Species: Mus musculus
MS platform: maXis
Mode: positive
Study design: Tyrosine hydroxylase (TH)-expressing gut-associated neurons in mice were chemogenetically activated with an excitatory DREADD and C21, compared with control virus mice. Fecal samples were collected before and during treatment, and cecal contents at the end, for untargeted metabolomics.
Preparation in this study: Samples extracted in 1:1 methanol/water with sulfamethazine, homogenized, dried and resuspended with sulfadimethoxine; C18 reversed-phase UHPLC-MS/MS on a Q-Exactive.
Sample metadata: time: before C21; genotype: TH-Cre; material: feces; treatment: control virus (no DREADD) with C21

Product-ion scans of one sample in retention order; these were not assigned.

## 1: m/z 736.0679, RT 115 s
{"peakList": [[644.0074, 100], [645.0150, 15], [115.0380, 12], [713.9610, 5], [622.0284, 5]]}

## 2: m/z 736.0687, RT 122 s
{"peakList": [[644.0118, 100], [645.0098, 26], [622.0303, 15], [130.9968, 6], [115.0352, 5]]}

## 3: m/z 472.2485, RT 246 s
{"peakList": [[180.0995, 100], [303.1700, 18], [347.1584, 17], [181.1009, 11], [168.0631, 9], [229.0688, 5], [345.1483, 5], [99.9842, 5], [370.9261, 5], [273.1654, 4]]}

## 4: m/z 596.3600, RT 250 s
{"peakList": [[344.1710, 100], [343.1639, 41], [345.1763, 37], [593.3323, 22], [470.2632, 21], [468.2480, 18], [469.2541, 17], [594.3356, 15], [346.1808, 6], [471.2657, 6]]}

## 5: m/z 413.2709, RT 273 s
{"peakList": [[413.2653, 100], [411.2119, 4]]}

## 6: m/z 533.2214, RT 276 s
{"peakList": [[142.9367, 100], [533.2146, 20], [417.2371, 17], [435.2496, 10], [418.2472, 10], [413.2681, 9], [447.2410, 7], [160.9476, 5], [414.2712, 4], [105.0680, 4], [465.2504, 4], [399.2270, 4], [429.2357, 3], [481.2536, 3], [449.2520, 3]]}

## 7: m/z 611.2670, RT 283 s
{"peakList": [[142.9361, 100], [611.2634, 67], [609.2982, 9], [571.2646, 9], [166.0852, 7], [532.3195, 7], [531.3097, 7], [291.1714, 6], [180.0954, 6], [582.2946, 6], [148.0742, 5], [173.1322, 5]]}

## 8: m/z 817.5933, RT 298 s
{"peakList": [[355.2624, 100], [373.2725, 74], [356.2657, 29], [391.2828, 27], [374.2760, 22], [337.2521, 14], [392.2863, 8], [159.1154, 7], [338.2561, 5], [357.2677, 4], [319.2413, 3]]}

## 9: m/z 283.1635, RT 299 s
{"peakList": [[224.1223, 100], [215.1179, 78], [206.1126, 46], [233.1271, 37], [197.1058, 34], [159.1145, 30], [105.0688, 23], [145.1013, 23], [203.0989, 21], [98.9740, 21], [200.1125, 20], [161.1326, 19], [196.0931, 19], [131.0824, 17], [187.0887, 15], [205.1040, 15], [133.0994, 15], [107.0836, 13], [95.0842, 13], [179.0884, 13], [171.1123, 13], [191.1026, 12]]}

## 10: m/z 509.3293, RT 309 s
{"peakList": [[509.3234, 100], [445.2233, 12], [463.2359, 11], [481.2478, 10], [482.2520, 7], [413.3449, 6], [395.3374, 5], [454.2313, 4], [507.2481, 4], [449.2591, 4], [353.2437, 4], [436.2185, 4], [395.2165, 4], [161.1288, 4], [433.2284, 4], [447.2880, 3], [446.2275, 3]]}

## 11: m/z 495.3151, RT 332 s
{"peakList": [[123.0401, 100], [333.2443, 70], [85.0268, 34]]}

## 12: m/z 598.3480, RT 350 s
{"peakList": [[162.0527, 100], [208.0579, 80], [355.2592, 50], [190.0482, 40], [356.2613, 17], [163.0555, 13], [209.0620, 11], [146.0574, 10], [142.9357, 6], [175.1451, 6], [162.9181, 5], [529.3190, 5], [261.1841, 5], [577.3431, 5], [557.3176, 5]]}

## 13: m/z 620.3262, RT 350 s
{"peakList": [[540.0053, 100], [477.9889, 36], [558.0170, 33], [475.9914, 23], [393.9701, 18], [455.9863, 15], [331.9537, 12], [413.9775, 11], [415.9729, 10], [541.0065, 10], [230.0411, 8], [457.9778, 7], [351.9593, 7], [287.9474, 6], [289.9417, 6], [353.9598, 6], [478.9848, 5], [329.9567, 5], [620.3196, 5], [290.9232, 5], [125.9893, 4], [333.9465, 4]]}

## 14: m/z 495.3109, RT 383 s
{"peakList": [[495.3087, 100], [493.2915, 29], [184.0719, 16], [133.0972, 5]]}

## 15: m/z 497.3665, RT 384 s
{"peakList": [[495.3067, 100], [494.2962, 12], [109.0997, 11], [184.0701, 10], [289.2163, 10]]}

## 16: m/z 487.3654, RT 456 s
{"peakList": [[487.3599, 100], [319.1053, 18], [375.1692, 15], [263.0448, 7], [80.9459, 4], [321.2771, 4]]}

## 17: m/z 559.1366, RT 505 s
{"peakList": [[559.1313, 100], [90.9740, 1], [225.0517, 1]]}

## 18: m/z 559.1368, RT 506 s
{"peakList": [[209.0786, 100], [226.9460, 76]]}

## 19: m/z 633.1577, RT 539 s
{"peakList": [[633.1495, 100], [223.0596, 2], [184.8905, 2], [224.0629, 1], [283.0498, 1], [356.0681, 1], [301.0528, 1], [357.0668, 1], [341.0123, 1], [359.0594, 1]]}

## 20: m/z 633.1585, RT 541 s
{"peakList": [[633.1497, 100], [223.0611, 2], [184.8847, 2], [225.0479, 2], [287.0044, 2], [355.0687, 1], [357.0657, 1], [285.0099, 1], [224.0640, 1], [301.0548, 1], [361.0269, 1], [242.8440, 1]]}

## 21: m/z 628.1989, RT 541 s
{"peakList": [[355.0700, 100], [223.0617, 48], [356.0703, 39], [299.0628, 36], [359.0281, 32], [285.0070, 30], [357.0652, 28], [371.0973, 25], [300.0672, 18], [361.0211, 18], [281.0510, 17], [625.0370, 16], [73.0480, 16], [181.0817, 16], [167.0546, 16], [625.3028, 16], [429.0919, 15], [184.8869, 14], [297.0822, 13], [360.0242, 13], [196.8653, 12], [284.8091, 12]]}

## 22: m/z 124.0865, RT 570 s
{"peakList": [[122.0937, 100], [121.0854, 27], [107.0714, 25], [79.0512, 21], [106.0631, 17], [124.0848, 10], [120.0813, 9], [105.0668, 5]]}

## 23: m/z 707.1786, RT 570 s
{"peakList": [[707.1694, 100], [357.0733, 1], [356.0681, 1], [355.0719, 1], [361.0283, 1], [225.0615, 1], [286.0076, 1], [358.0680, 1], [223.0697, 1], [284.8142, 1]]}

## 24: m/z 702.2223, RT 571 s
{"peakList": [[355.0685, 100], [299.0596, 48], [359.0291, 36], [356.0674, 36], [223.0618, 33], [285.0077, 32], [429.0796, 31], [360.0328, 22], [357.0639, 19], [341.0154, 18], [281.0506, 17], [282.0450, 17], [371.1040, 17], [297.0773, 17], [149.0423, 13], [225.0515, 13], [372.1016, 12], [361.0231, 11], [224.0606, 11], [445.1254, 11], [286.0089, 10], [303.0179, 10]]}

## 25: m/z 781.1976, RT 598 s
{"peakList": [[781.1891, 100], [357.0678, 3], [355.0687, 3], [356.0687, 2], [299.0578, 2], [358.0701, 1], [301.0581, 1], [361.0190, 1], [373.0980, 1], [300.0577, 1], [359.0282, 1], [430.0845, 1], [371.1020, 1], [225.0560, 1], [342.0150, 1], [283.0451, 1], [223.0595, 1], [360.0280, 1], [431.0975, 1], [284.8130, 1], [190.9022, 1], [359.0686, 1]]}

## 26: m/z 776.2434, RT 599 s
{"peakList": [[355.0676, 100], [223.0625, 51], [371.1003, 47], [299.0634, 44], [359.0254, 44], [429.0877, 42], [356.0691, 39], [285.0077, 38], [357.0659, 24], [224.0629, 22], [360.0267, 18], [372.0990, 17], [225.0419, 16], [281.0541, 16], [297.0790, 16], [431.0840, 15], [149.0436, 14], [300.0659, 14], [167.0559, 14], [341.0157, 13], [286.0083, 12], [415.0370, 12]]}

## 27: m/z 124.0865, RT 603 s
{"peakList": [[122.0948, 100], [121.0865, 37], [107.0703, 33], [124.0855, 27], [106.0642, 15], [79.0518, 8], [120.0755, 5], [83.9375, 5]]}

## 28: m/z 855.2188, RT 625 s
{"peakList": [[855.2065, 100], [355.0699, 36], [357.0652, 26], [356.0696, 24], [299.0595, 14], [285.0079, 12], [373.0981, 11], [361.0219, 11], [360.0291, 10], [223.0618, 9], [300.0631, 9], [301.0576, 9], [359.0280, 7], [372.0968, 7], [281.0490, 7], [358.0685, 6], [431.0819, 6], [371.0970, 6], [429.0848, 6], [342.0190, 6], [430.0875, 6], [224.0649, 5]]}

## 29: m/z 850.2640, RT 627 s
{"peakList": [[355.0686, 100], [371.1003, 35], [356.0720, 29], [223.0616, 18], [372.0978, 17], [359.0291, 17], [429.0844, 15], [299.0599, 15], [357.0679, 14], [360.0280, 12], [281.0508, 11], [431.0876, 9], [285.0096, 9], [300.0608, 8], [301.0564, 8], [373.0898, 8], [297.0821, 7], [445.1213, 7], [225.0438, 6], [430.0868, 6], [286.0090, 6], [343.0205, 6]]}

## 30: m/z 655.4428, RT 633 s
{"peakList": [[655.4333, 100], [460.2948, 72], [461.2997, 26], [445.2700, 22], [446.2735, 8], [443.2939, 3], [478.3108, 3], [462.2997, 2]]}

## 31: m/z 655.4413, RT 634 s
{"peakList": [[655.4319, 100], [460.2954, 89], [461.2975, 27], [445.2758, 21], [190.8994, 9], [462.3059, 7], [446.2737, 5], [179.0657, 5], [239.0833, 5], [263.1249, 4]]}

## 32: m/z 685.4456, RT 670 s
{"peakList": [[685.4368, 100], [226.9493, 2], [683.5886, 1], [216.9222, 1], [519.2646, 1], [237.1083, 1], [197.0766, 1]]}

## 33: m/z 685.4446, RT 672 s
{"peakList": [[685.4363, 100]]}

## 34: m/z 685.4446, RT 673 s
{"peakList": [[685.4361, 100]]}

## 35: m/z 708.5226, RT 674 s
{"peakList": [[607.3917, 100], [663.4536, 66], [551.3314, 65], [495.2648, 59], [552.3303, 38], [608.3937, 33], [664.4583, 24], [496.2694, 17], [439.1973, 11], [609.3933, 8], [158.9609, 7], [553.3318, 6], [148.9805, 6], [249.1034, 5], [665.4564, 5], [333.1670, 5], [440.2021, 5], [237.1026, 4], [123.0392, 4], [468.9800, 4]]}

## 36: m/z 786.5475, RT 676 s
{"peakList": [[124.0856, 100], [663.4537, 29], [607.3924, 28], [495.2639, 18], [551.3265, 18], [664.4534, 14], [122.0935, 14], [552.3231, 11], [608.4005, 9], [496.2668, 7], [125.0911, 7], [123.0446, 5], [665.4573, 5], [216.9205, 5], [226.9494, 4], [609.3956, 4], [784.1935, 4], [439.2069, 4], [783.5298, 3], [783.8695, 3]]}

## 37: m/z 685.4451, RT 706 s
{"peakList": [[685.4366, 100], [226.9477, 8], [216.9195, 5], [158.9644, 3], [64.9729, 3], [80.9452, 3], [683.3422, 3], [683.5941, 2], [683.4542, 2], [381.0573, 2], [218.9140, 2], [295.1145, 2]]}
